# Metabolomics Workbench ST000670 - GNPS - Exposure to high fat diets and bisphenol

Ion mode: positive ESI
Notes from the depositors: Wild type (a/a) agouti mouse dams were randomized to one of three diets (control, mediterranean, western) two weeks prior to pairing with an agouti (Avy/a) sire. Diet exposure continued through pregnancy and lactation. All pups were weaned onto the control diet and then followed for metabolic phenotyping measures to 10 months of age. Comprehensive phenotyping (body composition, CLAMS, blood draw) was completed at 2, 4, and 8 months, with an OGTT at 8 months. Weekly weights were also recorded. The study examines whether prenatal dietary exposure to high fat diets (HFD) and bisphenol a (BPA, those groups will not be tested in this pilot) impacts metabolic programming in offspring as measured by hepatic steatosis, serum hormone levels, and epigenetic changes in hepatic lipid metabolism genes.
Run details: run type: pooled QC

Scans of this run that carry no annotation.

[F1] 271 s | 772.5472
  184.073 14
  303.304 7
  321.316 10
  338.342 35
  675.674 1
  772.548 100

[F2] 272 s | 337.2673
  83.092 3
  236.134 4
  237.082 4
  303.305 14
  320.309 4
  321.315 100

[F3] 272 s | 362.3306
  149.134 5
  296.331 7
  303.304 17
  321.314 26
  338.341 100
  362.329 46

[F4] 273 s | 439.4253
  102.092 34
  102.130 18
  149.024 25
  167.032 7
  279.159 3
  338.343 18
  376.296 5
  391.285 26
  392.280 10
  394.297 70
  396.405 4
  412.309 14
  436.310 100
  436.343 27
  439.425 12

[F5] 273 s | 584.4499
  177.091 48
  247.006 8
  321.308 4
  338.341 21
  362.320 9
  371.217 5
  391.285 13
  394.297 38
  412.305 7
  416.305 3
  436.314 49
  436.341 43
  439.276 7
  439.433 24
  454.320 5
  454.364 5
  549.488 4
  584.458 100

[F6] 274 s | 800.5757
  184.073 28
  360.323 15
  413.265 79
  750.596 11
  782.565 100
  800.573 72

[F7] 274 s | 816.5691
  184.073 18
  185.076 1
  219.174 1
  360.323 1
  413.264 5
  750.598 2
  782.565 31
  800.577 19
  816.572 100

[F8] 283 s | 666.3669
  509.185 9
  565.248 7
  621.311 98
  643.292 11
  666.368 100

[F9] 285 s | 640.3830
  223.053 3
  280.119 3
  336.182 4
  337.184 3
  454.126 5
  455.129 6
  509.184 3
  510.189 17
  511.191 27
  566.251 8
  567.254 29
  622.313 9
  623.314 100

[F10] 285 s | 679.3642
  59.064 11
  223.052 4
  224.055 2
  279.117 2
  280.118 2
  281.121 1
  336.183 1
  453.120 2
  454.126 6
  455.126 7
  509.187 2
  510.188 11
  511.190 20
  566.247 1
  567.252 7
  621.309 2
  623.315 20
  679.361 100

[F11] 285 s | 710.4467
  88.114 21
  89.117 5
  511.190 4
  623.313 4
  679.360 100

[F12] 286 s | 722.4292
  102.130 22
  509.184 5
  565.247 4
  621.309 71
  719.277 3
  722.426 100

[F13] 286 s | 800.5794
  184.074 34
  780.549 26
  782.565 100
  798.562 20
  800.575 80

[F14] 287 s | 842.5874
  184.074 19
  702.470 1
  742.498 3
  782.565 25
  800.573 13
  824.574 6
  842.587 100

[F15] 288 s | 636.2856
  223.051 18
  241.061 3
  271.206 3
  279.115 11
  297.127 3
  335.175 3
  397.059 6
  453.120 26
  509.184 84
  565.246 100
  565.436 3
  619.292 20
  621.301 18

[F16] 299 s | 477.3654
  59.063 100
  149.023 28
  167.034 9
  271.206 10
  279.116 13
  279.158 10
  305.032 10
  335.179 23
  361.100 24
  391.283 55
  417.159 42
  417.307 9
  419.312 28
  419.396 11
  436.342 75
  436.410 7
  445.368 19
  460.284 18

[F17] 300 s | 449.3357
  59.063 100
  385.351 3
  399.358 9
  403.353 3
  417.370 10
  445.368 27
  449.337 55

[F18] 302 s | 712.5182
  88.113 10
  184.075 5
  385.289 3
  519.344 4
  625.407 37
  625.472 3
  642.435 8
  653.479 10
  670.462 100
  670.521 10
  695.508 6
  712.508 85

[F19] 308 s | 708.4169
  88.113 5
  474.467 3
  514.460 98
  638.452 99
  697.524 100
  708.415 34

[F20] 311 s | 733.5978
  184.073 37
  675.542 100
  728.523 21
  733.591 18

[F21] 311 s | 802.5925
  184.073 25
  752.520 12
  784.583 100
  802.592 66

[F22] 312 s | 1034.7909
  184.074 11
  514.458 4
  638.451 15
  644.297 3
  697.524 100
  698.523 17
  784.583 64
  802.592 33
  1034.789 3

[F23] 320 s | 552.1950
  207.031 5
  223.063 75
  225.042 38
  227.023 5
  239.096 27
  281.049 11
  285.008 21
  297.082 17
  299.065 62
  313.116 10
  355.070 98
  359.028 29
  371.102 100
  415.148 6
  429.087 41
  445.120 62
  535.175 10
  552.195 66

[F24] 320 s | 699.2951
  184.072 17
  223.064 41
  225.043 46
  239.095 17
  285.009 42
  297.082 13
  299.062 75
  355.069 82
  359.028 13
  359.042 12
  371.100 100
  373.090 10
  429.089 30
  445.121 53
  552.197 55
  640.457 27
  657.178 13
  697.534 16

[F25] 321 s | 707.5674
  184.074 13
  185.078 5
  186.078 5
  524.500 15
  648.495 23
  704.566 72
  707.566 100

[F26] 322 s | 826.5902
  184.074 30
  219.175 16
  346.178 5
  564.342 18
  632.335 7
  688.396 6
  782.511 6
  808.585 96
  817.547 21
  826.594 100

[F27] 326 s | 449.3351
  59.063 100
  59.088 3
  149.024 22
  165.092 46
  166.097 15
  168.102 4
  289.180 5
  307.188 7
  366.370 3
  413.266 65
  429.373 4
  430.378 25
  432.356 3
  432.381 4
  447.345 33
  447.376 4
  449.336 37

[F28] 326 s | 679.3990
  59.062 7
  119.087 3
  184.072 15
  185.077 3
  340.359 7
  385.296 3
  533.381 3
  621.346 25
  653.439 100
  670.466 29
  679.390 69

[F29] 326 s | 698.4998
  119.086 14
  184.073 2
  340.360 1
  385.300 2
  519.366 2
  621.346 4
  639.461 1
  653.437 43
  670.464 4
  679.358 4
  679.393 11
  679.505 6
  679.561 6
  698.499 100

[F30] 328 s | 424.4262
  59.062 100
  101.061 3
  239.149 17
  407.337 8
  424.426 36

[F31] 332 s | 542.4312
  101.060 1
  114.066 31
  165.090 4
  243.013 2
  261.027 4
  277.013 1
  353.138 2
  429.375 2
  431.347 1
  469.335 8
  469.364 23
  489.338 1
  489.401 18
  507.257 1
  507.335 13
  525.324 4
  525.362 2
  542.429 100

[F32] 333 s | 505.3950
  59.062 100
  59.082 8
  447.375 7
  505.390 45

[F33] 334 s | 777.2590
  184.073 38
  299.062 41
  355.069 100
  356.070 49
  359.027 38
  371.101 82
  372.102 61
  429.089 39
  430.087 27
  445.118 42
  446.120 38
  503.106 24
  593.452 100
  594.453 40
  717.442 68
  718.448 47
  742.189 43
  774.558 55

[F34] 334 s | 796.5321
  184.073 36
  613.480 5
  737.469 7
  780.552 100

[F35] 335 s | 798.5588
  184.073 17
  391.283 8
  613.477 11
  737.470 13
  780.550 33
  796.544 72
  798.562 100

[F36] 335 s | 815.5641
  219.174 12
  233.189 4
  597.490 4
  619.469 15
  743.463 14
  798.559 9
  802.532 100
  815.565 16

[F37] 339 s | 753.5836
  146.982 16
  184.073 34
  547.471 17
  548.474 19
  569.451 57
  570.456 70
  693.443 61
  694.445 100
  751.107 8

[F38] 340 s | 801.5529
  203.143 8
  219.175 100
  219.793 5
  219.808 7
  219.922 3
  220.022 4
  220.038 7
  220.142 11
  220.257 10
  728.461 12
  784.520 44
  798.979 5
  801.546 67

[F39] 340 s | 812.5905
  184.073 12
  203.143 7
  219.175 100
  754.534 42
  794.601 10

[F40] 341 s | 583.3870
  219.174 100
  327.078 15
  383.140 19
  439.203 50
  495.267 33
  551.328 52
  551.418 4
  551.513 3
  583.386 52

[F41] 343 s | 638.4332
  88.113 8
  223.049 6
  271.207 3
  279.113 5
  335.175 4
  453.126 4
  509.184 20
  565.243 15
  621.310 100
  638.430 29

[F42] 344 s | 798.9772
  184.073 39
  391.283 4
  715.572 100

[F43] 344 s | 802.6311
  219.174 100
  220.177 62
  619.468 5
  729.464 6
  743.460 5
  785.527 34

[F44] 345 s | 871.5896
  88.113 5
  184.072 15
  577.517 4
  854.564 97
  871.601 100

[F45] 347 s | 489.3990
  131.085 5
  137.096 4
  149.096 6
  165.091 6
  177.090 17
  191.142 5
  233.153 4
  359.293 3
  373.309 3
  401.379 3
  411.361 3
  429.372 77
  489.393 100

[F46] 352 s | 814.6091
  184.072 24
  756.550 100
  792.550 67
  814.604 20

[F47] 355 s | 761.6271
  184.073 35
  185.076 3
  703.572 100
  706.581 25

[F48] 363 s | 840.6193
  184.073 15
  782.569 100
  832.583 9
  840.619 23

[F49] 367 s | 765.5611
  184.074 33
  185.077 2
  337.268 1
  339.290 1
  568.508 3
  623.500 30
  624.504 19
  692.499 4
  706.532 2
  706.604 2
  707.542 1
  740.526 2
  751.569 14
  765.556 100

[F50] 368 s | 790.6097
  184.073 27
  369.351 41
  404.389 20
  624.506 5
  649.519 6
  732.552 100
  764.548 5
  765.560 21

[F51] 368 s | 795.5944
  184.073 100
  185.076 8
  732.554 4

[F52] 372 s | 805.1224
  184.073 100
  264.268 45
  282.277 5
  502.496 12
  520.506 41
  538.521 5
  621.484 23
  622.487 33
  645.488 5
  682.558 96
  683.471 6
  700.572 29
  745.474 19
  746.478 39
  769.481 5
  782.570 28
  783.567 9
  784.566 6

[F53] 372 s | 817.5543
  184.073 25
  185.076 4
  645.482 4
  759.571 9
  769.478 4
  806.567 28
  807.572 8
  809.581 5
  810.587 100

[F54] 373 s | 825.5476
  184.074 36
  478.331 12
  550.327 9
  645.485 15
  759.568 22
  759.588 6
  769.478 21
  770.475 8
  783.566 6
  804.549 7
  805.554 8
  806.569 81
  807.551 6
  807.579 13
  807.673 5
  809.582 13
  810.588 49
  817.590 100

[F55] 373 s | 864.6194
  184.073 14
  645.482 22
  769.479 21
  806.566 100
  828.550 92
  864.623 18

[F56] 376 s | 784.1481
  125.000 4
  184.073 100
  185.076 30
  186.078 8
  782.056 4

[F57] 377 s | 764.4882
  184.073 15
  579.533 21
  623.502 100
  758.564 8

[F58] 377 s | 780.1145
  146.981 6
  184.073 74
  185.076 8
  575.501 10
  579.532 21
  597.483 43
  623.501 100
  721.475 57
  758.566 53
  759.569 96
  760.572 48
  761.577 4
  764.522 48

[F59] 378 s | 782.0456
  125.000 6
  184.073 100
  184.961 5
  496.337 4
  780.059 13

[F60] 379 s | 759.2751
  86.098 4
  125.000 9
  184.073 100
  184.864 4
  184.959 7
  185.075 25
  496.338 3
  497.341 3
  757.139 15

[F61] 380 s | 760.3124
  125.000 5
  184.073 100
  185.076 37
  186.078 17
  758.137 7

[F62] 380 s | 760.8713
  125.000 5
  184.073 100
  185.076 46
  186.078 25
  758.138 9

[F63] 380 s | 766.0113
  125.000 4
  184.073 100
  185.076 31
  186.078 12
  579.533 13
  580.534 17
  581.540 4
  623.501 4
  624.504 31
  625.509 25
  760.572 71

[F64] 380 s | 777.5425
  184.073 16
  478.328 21
  502.329 27
  503.335 4
  575.499 6
  579.533 13
  580.536 18
  581.535 5
  623.495 3
  624.504 30
  625.509 25
  664.271 4
  737.442 4
  758.567 6
  760.576 6
  765.525 15
  766.571 100
  777.543 6

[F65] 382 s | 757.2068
  184.074 62
  185.077 4
  327.291 3
  579.532 100
  751.539 5

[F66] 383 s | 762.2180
  184.073 100
  185.076 40
  186.078 37
  187.081 7
  757.557 6
  758.568 17
  760.138 3

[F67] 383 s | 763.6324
  184.073 93
  185.076 43
  186.077 54
  187.081 14
  188.081 4
  579.532 22
  580.534 5
  582.527 4
  601.558 5
  622.484 5
  623.503 29
  746.571 4
  760.148 3
  761.577 100

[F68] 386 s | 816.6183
  184.073 33
  758.566 100
  784.581 10
  808.581 9

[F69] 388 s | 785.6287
  86.098 3
  125.000 8
  184.073 100
  184.864 3
  184.961 7
  185.076 34
  783.071 21

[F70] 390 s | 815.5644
  184.073 34
  580.538 5
  796.582 100

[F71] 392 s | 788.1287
  125.000 3
  184.073 100
  185.076 25
  186.077 20
  187.080 4
  729.484 3
  772.582 69
  785.583 4

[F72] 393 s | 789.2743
  184.073 64
  185.077 23
  186.077 22
  187.082 5
  729.487 9
  730.485 10
  731.604 5
  772.579 7
  784.582 6
  787.591 100

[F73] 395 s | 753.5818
  184.074 16
  570.520 16
  580.536 2
  601.517 68
  694.512 24
  742.569 42
  753.585 100

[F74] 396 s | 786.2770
  184.074 100
  185.077 30
  186.078 10
  782.568 7
  784.069 5
